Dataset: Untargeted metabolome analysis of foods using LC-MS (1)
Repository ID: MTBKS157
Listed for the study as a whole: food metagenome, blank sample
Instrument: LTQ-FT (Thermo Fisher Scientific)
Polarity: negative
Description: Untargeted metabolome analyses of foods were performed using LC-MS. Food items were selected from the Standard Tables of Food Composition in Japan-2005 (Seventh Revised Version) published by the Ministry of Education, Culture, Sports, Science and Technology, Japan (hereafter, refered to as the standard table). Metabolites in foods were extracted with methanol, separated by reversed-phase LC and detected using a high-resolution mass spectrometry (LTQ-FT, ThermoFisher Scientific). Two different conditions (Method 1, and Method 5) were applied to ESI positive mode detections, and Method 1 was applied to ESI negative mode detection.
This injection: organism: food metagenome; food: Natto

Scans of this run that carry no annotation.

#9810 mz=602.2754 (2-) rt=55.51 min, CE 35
mz | Height
242.167 | 123
260.114 | 92
431.338 | 82
443.275 | 86
461.382 | 116
470.303 | 81
471.329 | 239
477.508 | 75
479.380 | 104
501.376 | 122
528.445 | 64
557.303 | 312
558.448 | 619
571.464 | 259
572.426 | 999
579.229 | 85
583.351 | 282
584.349 | 717

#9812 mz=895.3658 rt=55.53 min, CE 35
mz | Height
607.405 | 76
687.378 | 201
688.374 | 112
877.410 | 999
878.350 | 618

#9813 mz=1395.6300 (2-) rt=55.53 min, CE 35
mz | Height
878.487 | 193
968.439 | 104
1034.367 | 106
1170.533 | 118
1188.530 | 454
1189.427 | 119
1206.385 | 599
1230.545 | 180
1232.598 | 148
1247.864 | 191
1248.605 | 742
1290.512 | 186
1334.447 | 599
1335.537 | 122
1351.708 | 165
1352.565 | 999
1353.631 | 215
1376.434 | 322

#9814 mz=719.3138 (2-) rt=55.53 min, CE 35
mz | Height
505.270 | 138
519.455 | 110
604.311 | 148
618.436 | 263
621.928 | 95
632.386 | 137
647.118 | 135
656.290 | 177
661.209 | 191
674.454 | 837
675.561 | 654
688.162 | 238
689.223 | 241
697.184 | 296
700.398 | 999
701.469 | 781
709.476 | 493
1202.621 | 148

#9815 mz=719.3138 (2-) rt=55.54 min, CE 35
mz | Height
341.590 | 114
441.448 | 59
588.239 | 60
591.366 | 160
614.286 | 126
619.340 | 130
632.469 | 125
639.473 | 69
656.645 | 72
657.329 | 222
675.567 | 999
676.783 | 60
689.491 | 278
701.469 | 596
702.662 | 68
703.666 | 63
710.974 | 64
788.333 | 79

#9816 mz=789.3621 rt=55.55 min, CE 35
mz | Height
261.221 | 141
276.172 | 75
293.213 | 37
347.322 | 47
367.377 | 50
408.284 | 98
545.366 | 35
555.331 | 335
556.453 | 166
702.386 | 104
703.449 | 56
715.380 | 65
716.487 | 32
723.431 | 48
759.386 | 999
760.426 | 697
771.413 | 363
772.429 | 245

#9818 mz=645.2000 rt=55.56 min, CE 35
mz | Height
212.012 | 999
213.109 | 329
269.063 | 258
270.065 | 150
431.142 | 48
432.249 | 63
600.344 | 34
626.654 | 32

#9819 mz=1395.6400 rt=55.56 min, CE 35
mz | Height
878.538 | 112
1026.543 | 85
1052.318 | 92
1170.642 | 93
1187.661 | 88
1188.616 | 453
1206.021 | 130
1206.651 | 385
1230.611 | 160
1232.574 | 125
1247.793 | 109
1248.526 | 538
1290.537 | 223
1334.583 | 555
1351.816 | 141
1352.577 | 999
1353.542 | 165
1376.467 | 220

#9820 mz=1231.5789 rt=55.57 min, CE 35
mz | Height
719.414 | 92
863.624 | 118
871.539 | 75
881.484 | 192
923.561 | 91
925.443 | 75
967.434 | 339
989.620 | 112
1007.497 | 84
1009.495 | 111
1025.558 | 421
1043.497 | 527
1051.628 | 224
1085.517 | 97
1171.500 | 636
1188.999 | 61
1189.620 | 999
1212.431 | 60

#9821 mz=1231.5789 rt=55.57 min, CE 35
mz | Height
863.578 | 140
881.569 | 212
924.618 | 87
967.427 | 363
968.458 | 146
1009.472 | 165
1025.493 | 484
1026.577 | 285
1043.503 | 557
1044.579 | 202
1051.487 | 322
1052.469 | 139
1061.615 | 118
1085.407 | 142
1171.543 | 705
1172.568 | 399
1189.544 | 999
1190.586 | 633

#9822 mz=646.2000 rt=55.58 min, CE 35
mz | Height
261.173 | 113
343.313 | 133
417.279 | 144
438.432 | 120
462.394 | 169
505.699 | 145
517.273 | 129
530.206 | 189
531.203 | 209
551.486 | 118
557.528 | 204
569.215 | 292
601.372 | 999
602.235 | 467
613.293 | 252
615.561 | 181
627.321 | 644
628.313 | 209

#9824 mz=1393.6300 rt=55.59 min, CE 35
mz | Height
877.473 | 177
881.530 | 58
967.438 | 88
1009.582 | 112
1025.439 | 111
1043.549 | 113
1051.445 | 70
1169.461 | 168
1187.021 | 57
1187.622 | 410
1205.586 | 391
1229.608 | 134
1231.524 | 76
1247.477 | 596
1289.522 | 273
1333.516 | 499
1351.516 | 999
1375.374 | 230

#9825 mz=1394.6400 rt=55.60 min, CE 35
mz | Height
877.448 | 225
967.426 | 125
1025.443 | 143
1169.526 | 114
1187.519 | 490
1188.682 | 127
1205.535 | 480
1206.491 | 148
1229.484 | 203
1247.493 | 595
1248.419 | 167
1289.403 | 184
1290.435 | 108
1333.638 | 437
1334.646 | 212
1351.564 | 999
1352.668 | 431
1375.543 | 225

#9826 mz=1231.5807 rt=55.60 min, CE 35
mz | Height
749.552 | 57
863.602 | 145
871.700 | 76
877.388 | 60
881.613 | 164
899.597 | 63
923.600 | 82
925.451 | 61
967.514 | 231
989.529 | 63
1009.547 | 88
1025.491 | 424
1043.550 | 468
1051.564 | 293
1061.654 | 121
1085.445 | 128
1171.586 | 582
1189.544 | 999

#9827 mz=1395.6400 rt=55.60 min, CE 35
mz | Height
878.441 | 178
968.568 | 152
1026.482 | 143
1170.603 | 167
1188.470 | 733
1206.604 | 544
1207.597 | 155
1230.473 | 288
1247.962 | 261
1248.571 | 644
1249.517 | 203
1290.603 | 269
1334.423 | 686
1335.550 | 244
1351.808 | 176
1352.604 | 999
1353.640 | 353
1376.448 | 425

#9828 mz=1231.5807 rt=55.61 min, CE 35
mz | Height
863.484 | 163
882.552 | 157
923.487 | 131
967.437 | 368
968.514 | 138
1009.587 | 153
1025.501 | 481
1026.431 | 247
1043.478 | 600
1044.588 | 237
1051.450 | 429
1052.572 | 144
1061.644 | 135
1085.464 | 146
1171.492 | 707
1172.505 | 520
1189.566 | 999
1190.494 | 612

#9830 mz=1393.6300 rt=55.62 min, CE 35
mz | Height
817.458 | 117
835.577 | 103
877.315 | 177
967.582 | 86
1009.497 | 113
1025.524 | 92
1043.557 | 120
1051.581 | 87
1169.603 | 216
1187.483 | 455
1205.491 | 594
1229.604 | 192
1231.646 | 119
1247.623 | 719
1289.380 | 214
1333.578 | 716
1351.521 | 999
1375.527 | 215

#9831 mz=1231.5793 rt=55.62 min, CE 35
mz | Height
605.400 | 51
749.494 | 48
845.512 | 48
863.362 | 146
871.554 | 47
881.479 | 188
923.504 | 98
925.495 | 88
967.597 | 319
1007.556 | 59
1009.574 | 138
1025.550 | 466
1043.531 | 554
1051.465 | 237
1061.588 | 172
1129.442 | 62
1171.569 | 799
1189.547 | 999

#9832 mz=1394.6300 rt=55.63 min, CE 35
mz | Height
877.510 | 178
967.409 | 158
1025.480 | 125
1051.453 | 126
1169.441 | 210
1187.520 | 526
1188.557 | 152
1205.519 | 594
1229.483 | 209
1231.513 | 135
1247.499 | 686
1248.561 | 151
1289.519 | 195
1333.483 | 608
1334.623 | 287
1351.606 | 999
1352.640 | 340
1375.402 | 349

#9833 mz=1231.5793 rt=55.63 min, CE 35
mz | Height
749.496 | 95
863.312 | 148
877.546 | 142
881.430 | 205
923.524 | 197
967.380 | 376
968.580 | 182
1025.476 | 651
1026.665 | 195
1043.570 | 534
1044.645 | 301
1051.458 | 307
1052.527 | 155
1061.532 | 103
1171.544 | 735
1172.544 | 374
1189.521 | 999
1190.477 | 749

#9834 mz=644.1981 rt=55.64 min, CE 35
mz | Height
212.069 | 999
213.141 | 637
214.135 | 264
269.068 | 354
270.137 | 213
271.155 | 179
300.222 | 49
431.236 | 68
433.216 | 63
515.405 | 37
546.397 | 76
569.609 | 36
601.458 | 174
602.424 | 187
616.369 | 45
625.481 | 45
627.337 | 70
628.366 | 68

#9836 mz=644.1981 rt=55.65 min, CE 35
mz | Height
212.024 | 999
213.076 | 341
269.075 | 255
270.113 | 148
431.212 | 73
432.192 | 66
601.459 | 31

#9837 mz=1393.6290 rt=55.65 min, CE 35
mz | Height
877.476 | 167
967.581 | 123
1009.576 | 106
1025.616 | 122
1033.183 | 82
1043.579 | 118
1169.529 | 177
1187.632 | 463
1205.534 | 548
1229.611 | 135
1231.536 | 85
1246.953 | 172
1247.652 | 584
1289.490 | 346
1333.570 | 624
1350.794 | 174
1351.631 | 999
1375.549 | 300

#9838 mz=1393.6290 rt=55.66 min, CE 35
mz | Height
877.488 | 161
967.490 | 132
1009.426 | 126
1025.586 | 126
1043.443 | 127
1169.521 | 156
1187.524 | 516
1205.491 | 525
1206.625 | 160
1229.540 | 173
1247.521 | 611
1248.516 | 177
1289.462 | 154
1333.480 | 495
1334.584 | 194
1351.561 | 999
1352.686 | 278
1375.405 | 283

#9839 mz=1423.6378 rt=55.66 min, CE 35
mz | Height
936.666 | 81
1034.610 | 101
1037.506 | 78
1253.422 | 88
1320.633 | 98
1361.630 | 90
1363.538 | 69
1367.522 | 114
1370.347 | 198
1378.733 | 124
1387.435 | 64
1392.062 | 62
1393.470 | 429
1394.411 | 172
1395.048 | 63
1402.568 | 110
1404.812 | 999
1405.717 | 189

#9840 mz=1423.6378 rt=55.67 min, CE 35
mz | Height
563.438 | 61
714.588 | 55
924.588 | 114
951.450 | 130
1048.841 | 61
1167.560 | 104
1277.975 | 65
1283.303 | 88
1337.788 | 65
1364.712 | 116
1383.647 | 78
1384.361 | 64
1390.479 | 128
1393.357 | 116
1395.796 | 68
1400.287 | 59
1405.647 | 999
1406.755 | 245

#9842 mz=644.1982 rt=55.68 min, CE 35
mz | Height
212.044 | 999
213.148 | 99
269.019 | 244
270.138 | 54
431.263 | 81

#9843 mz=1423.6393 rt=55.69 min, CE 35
mz | Height
950.608 | 350
1096.777 | 174
1105.783 | 129
1174.443 | 141
1209.684 | 269
1226.882 | 154
1291.836 | 224
1306.747 | 176
1363.667 | 188
1378.613 | 999
1379.768 | 137
1392.620 | 136
1393.809 | 961
1394.748 | 391
1400.931 | 800
1403.632 | 546
1404.777 | 935
1405.797 | 412

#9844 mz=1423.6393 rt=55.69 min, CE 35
mz | Height
951.481 | 200
952.465 | 174
964.363 | 46
1274.563 | 70
1284.044 | 56
1285.796 | 51
1298.638 | 85
1309.856 | 88
1364.909 | 55
1379.802 | 142
1380.728 | 73
1387.585 | 131
1391.473 | 46
1392.744 | 51
1393.872 | 43
1396.396 | 122
1405.762 | 999
1406.619 | 86

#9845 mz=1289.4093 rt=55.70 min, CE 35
mz | Height
750.223 | 132
871.342 | 120
879.366 | 147
890.554 | 167
936.668 | 117
981.724 | 300
983.665 | 254
1025.488 | 155
1053.781 | 169
1067.794 | 135
1083.775 | 146
1160.374 | 130
1212.904 | 134
1229.810 | 190
1245.875 | 374
1247.730 | 597
1262.491 | 308
1271.310 | 999

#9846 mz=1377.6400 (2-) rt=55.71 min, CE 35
mz | Height
877.408 | 142
881.545 | 142
923.541 | 132
967.561 | 209
1009.484 | 147
1025.421 | 200
1027.528 | 179
1043.509 | 166
1051.538 | 191
1153.473 | 185
1171.537 | 935
1189.531 | 904
1213.486 | 223
1231.427 | 560
1273.449 | 132
1317.514 | 429
1335.582 | 999
1359.399 | 554

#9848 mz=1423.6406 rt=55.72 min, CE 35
mz | Height
837.657 | 178
896.708 | 177
931.162 | 153
1052.955 | 153
1073.703 | 154
1191.733 | 254
1198.656 | 162
1248.806 | 287
1340.008 | 164
1362.525 | 163
1374.487 | 168
1378.260 | 173
1392.734 | 254
1393.451 | 308
1394.629 | 439
1404.825 | 999
1405.692 | 131
1407.931 | 319

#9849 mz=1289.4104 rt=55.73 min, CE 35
mz | Height
480.337 | 96
779.368 | 99
833.590 | 94
921.054 | 179
939.540 | 96
966.475 | 72
1059.773 | 78
1060.577 | 101
1101.361 | 173
1109.610 | 217
1143.347 | 273
1229.467 | 192
1247.454 | 999
1256.311 | 104
1262.589 | 325
1269.772 | 142
1271.834 | 199
1272.648 | 111

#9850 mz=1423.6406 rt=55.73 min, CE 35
mz | Height
789.324 | 112
815.943 | 50
951.571 | 84
1195.591 | 50
1220.295 | 60
1317.595 | 118
1379.697 | 200
1392.453 | 89
1393.710 | 157
1394.744 | 91
1395.637 | 71
1396.592 | 59
1397.508 | 49
1399.775 | 126
1404.788 | 77
1405.793 | 999
1406.732 | 165
1408.851 | 80

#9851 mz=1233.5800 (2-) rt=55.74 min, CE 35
mz | Height
864.503 | 135
882.499 | 158
968.496 | 222
1010.519 | 180
1026.486 | 479
1027.585 | 151
1044.492 | 503
1045.565 | 155
1051.831 | 122
1052.479 | 321
1062.586 | 122
1087.510 | 122
1172.555 | 697
1173.522 | 268
1189.744 | 330
1190.560 | 999
1191.570 | 443
1973.390 | 642

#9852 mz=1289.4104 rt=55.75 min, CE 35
mz | Height
533.618 | 281
920.292 | 306
921.754 | 345
933.139 | 379
952.344 | 365
981.968 | 360
984.466 | 681
1059.402 | 385
1102.502 | 279
1128.197 | 255
1131.464 | 331
1195.594 | 365
1245.134 | 395
1246.552 | 427
1247.263 | 786
1248.207 | 999
1259.640 | 453
1260.865 | 460

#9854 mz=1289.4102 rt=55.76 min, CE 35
mz | Height
703.425 | 398
783.392 | 211
959.742 | 216
1025.415 | 401
1029.815 | 238
1067.771 | 382
1098.793 | 476
1111.399 | 269
1119.524 | 369
1155.773 | 300
1229.469 | 999
1244.824 | 301
1245.650 | 698
1246.479 | 221
1247.418 | 450
1258.443 | 668
1271.220 | 407
1271.855 | 229

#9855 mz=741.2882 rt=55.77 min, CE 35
mz | Height
281.316 | 72
325.266 | 999
333.043 | 152
414.216 | 317
415.267 | 80
458.887 | 75
471.416 | 75
491.467 | 93
516.273 | 93
517.222 | 125
528.174 | 145
611.547 | 109
679.414 | 81
696.627 | 280
701.921 | 69
710.405 | 94
722.411 | 64
723.442 | 76

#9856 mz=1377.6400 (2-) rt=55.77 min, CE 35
mz | Height
863.535 | 107
877.538 | 115
881.486 | 93
925.568 | 95
967.524 | 286
1009.475 | 116
1025.579 | 221
1027.494 | 135
1043.552 | 147
1153.396 | 131
1171.577 | 999
1189.585 | 801
1213.492 | 265
1231.482 | 577
1273.425 | 144
1317.608 | 344
1335.545 | 964
1359.600 | 453

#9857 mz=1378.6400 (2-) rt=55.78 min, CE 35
mz | Height
877.369 | 152
967.493 | 149
1025.502 | 223
1043.551 | 136
1171.557 | 774
1172.536 | 211
1189.508 | 590
1190.655 | 227
1213.504 | 315
1231.519 | 586
1232.661 | 190
1273.462 | 261
1315.369 | 135
1317.552 | 265
1335.630 | 999
1336.542 | 428
1359.458 | 464
1360.595 | 212

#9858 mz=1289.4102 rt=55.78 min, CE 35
mz | Height
839.356 | 611
896.533 | 415
923.312 | 573
966.399 | 770
1023.241 | 999
1025.599 | 500
1060.379 | 421
1112.386 | 604
1142.014 | 496
1144.375 | 556
1230.420 | 517
1245.495 | 460
1247.023 | 751
1247.707 | 552
1248.623 | 501
1259.130 | 681
1271.069 | 509
1273.106 | 472

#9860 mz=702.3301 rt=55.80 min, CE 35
mz | Height
232.262 | 46
243.104 | 97
261.127 | 999
262.164 | 46
276.147 | 466
277.163 | 42
293.213 | 81
310.230 | 198
347.273 | 213
391.264 | 104
396.294 | 36
408.168 | 294
458.207 | 122
494.313 | 39
555.316 | 309
658.401 | 140
666.359 | 82
684.289 | 154

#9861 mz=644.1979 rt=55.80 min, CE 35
mz | Height
212.110 | 999
213.112 | 571
214.172 | 249
269.225 | 137
270.079 | 136
271.095 | 140
420.315 | 51
433.289 | 136
438.336 | 459
439.507 | 69
517.471 | 150
583.341 | 100
584.389 | 116
601.344 | 405
602.494 | 349
612.795 | 55
627.378 | 298
628.362 | 316

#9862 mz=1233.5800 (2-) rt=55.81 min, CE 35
mz | Height
882.479 | 217
924.520 | 143
968.403 | 270
1010.624 | 148
1025.614 | 136
1026.477 | 529
1027.518 | 135
1044.518 | 464
1045.601 | 190
1052.496 | 313
1087.489 | 159
1171.679 | 129
1172.534 | 554
1173.595 | 427
1189.901 | 233
1190.570 | 999
1191.597 | 480
1964.210 | 495

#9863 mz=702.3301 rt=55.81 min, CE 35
mz | Height
243.003 | 89
261.141 | 999
262.236 | 104
276.108 | 414
277.205 | 74
293.213 | 88
310.219 | 161
347.192 | 130
391.313 | 70
408.266 | 233
409.281 | 54
458.351 | 125
494.321 | 56
555.380 | 165
556.434 | 69
658.466 | 70
684.338 | 101
685.383 | 92

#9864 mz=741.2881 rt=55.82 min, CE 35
mz | Height
253.094 | 38
325.202 | 999
697.470 | 35
723.310 | 35

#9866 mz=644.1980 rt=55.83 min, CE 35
mz | Height
212.127 | 999
269.044 | 354
431.172 | 99

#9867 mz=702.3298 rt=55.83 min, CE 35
mz | Height
243.082 | 79
261.205 | 999
262.216 | 48
276.140 | 398
293.193 | 81
310.220 | 120
347.235 | 196
391.305 | 54
396.294 | 60
408.344 | 333
458.173 | 86
555.477 | 233
658.428 | 132
666.531 | 39
684.561 | 72

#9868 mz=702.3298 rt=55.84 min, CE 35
mz | Height
243.141 | 75
261.134 | 999
262.226 | 156
276.177 | 289
277.139 | 67
293.140 | 99
310.158 | 136
311.303 | 40
347.216 | 123
391.302 | 56
408.288 | 271
409.288 | 84
458.360 | 56
555.354 | 145
556.325 | 60
658.412 | 58
684.345 | 59
685.350 | 70

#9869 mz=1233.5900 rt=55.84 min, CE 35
mz | Height
864.480 | 143
882.451 | 172
968.558 | 309
1008.504 | 111
1010.454 | 113
1026.517 | 383
1027.498 | 137
1044.553 | 394
1045.596 | 173
1051.759 | 116
1052.517 | 258
1062.667 | 118
1087.687 | 159
1172.558 | 645
1173.635 | 231
1189.906 | 139
1190.556 | 999
1191.671 | 440

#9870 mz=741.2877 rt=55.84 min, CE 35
mz | Height
281.068 | 94
325.267 | 999
369.293 | 70
428.511 | 389
429.489 | 82
496.492 | 61
527.112 | 60
565.465 | 83
567.562 | 76
611.389 | 85
656.779 | 57
683.925 | 70
696.532 | 270
697.408 | 90
710.872 | 192
711.645 | 68
722.420 | 152
723.495 | 162

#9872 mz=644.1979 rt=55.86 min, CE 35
mz | Height
212.116 | 999
269.121 | 356
431.284 | 115

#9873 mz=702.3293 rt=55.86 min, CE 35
mz | Height
243.138 | 99
261.207 | 999
276.182 | 470
293.196 | 127
310.149 | 184
347.260 | 181
391.220 | 110
396.216 | 52
408.279 | 264
458.360 | 72
538.427 | 34
555.251 | 218
658.431 | 120
684.484 | 94

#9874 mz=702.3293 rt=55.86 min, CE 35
mz | Height
243.215 | 78
250.171 | 37
261.167 | 999
262.127 | 106
276.083 | 330
277.189 | 51
293.196 | 88
310.189 | 126
347.339 | 183
391.425 | 92
408.342 | 274
409.424 | 53
458.222 | 90
555.394 | 196
556.421 | 58
658.369 | 114
684.446 | 80
685.387 | 64

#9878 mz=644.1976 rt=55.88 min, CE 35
mz | Height
212.113 | 999
269.115 | 320
431.158 | 133

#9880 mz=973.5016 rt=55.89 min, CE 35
mz | Height
472.779 | 226
541.688 | 219
615.359 | 999
616.491 | 145
680.525 | 159
696.287 | 160
746.299 | 463
817.460 | 316
825.461 | 174
844.557 | 204
911.355 | 284
928.561 | 387
929.361 | 295
938.465 | 265
942.675 | 825
943.657 | 594
954.765 | 703
955.470 | 516

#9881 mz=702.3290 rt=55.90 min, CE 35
mz | Height
261.138 | 999
262.206 | 685
276.070 | 348
277.115 | 255
293.144 | 89
294.221 | 92
310.177 | 201
311.296 | 121
347.265 | 103
348.384 | 153
392.408 | 104
408.351 | 191
409.383 | 310
459.388 | 79
556.414 | 283
659.410 | 118
685.362 | 170
686.427 | 102

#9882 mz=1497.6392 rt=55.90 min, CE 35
mz | Height
751.518 | 88
988.780 | 163
1029.563 | 319
1097.631 | 146
1159.989 | 227
1285.583 | 135
1391.461 | 81
1406.778 | 109
1422.498 | 99
1439.539 | 118
1449.742 | 142
1452.787 | 163
1467.287 | 183
1470.132 | 87
1470.810 | 74
1474.461 | 80
1478.552 | 999
1479.416 | 471

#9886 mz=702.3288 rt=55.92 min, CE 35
mz | Height
261.149 | 999
262.230 | 570
263.230 | 101
276.190 | 299
277.128 | 284
293.284 | 134
310.073 | 167
311.286 | 153
347.318 | 100
348.289 | 177
408.235 | 155
409.371 | 255
459.250 | 120
555.462 | 110
556.366 | 260
659.389 | 135
685.341 | 119
686.442 | 122

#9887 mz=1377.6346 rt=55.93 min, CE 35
mz | Height
863.429 | 102
877.390 | 116
881.452 | 142
967.518 | 235
1007.405 | 101
1009.462 | 155
1025.486 | 312
1027.653 | 110
1043.519 | 228
1051.534 | 157
1153.562 | 182
1171.482 | 986
1189.484 | 892
1213.405 | 168
1231.630 | 503
1317.497 | 464
1335.532 | 999
1359.423 | 640
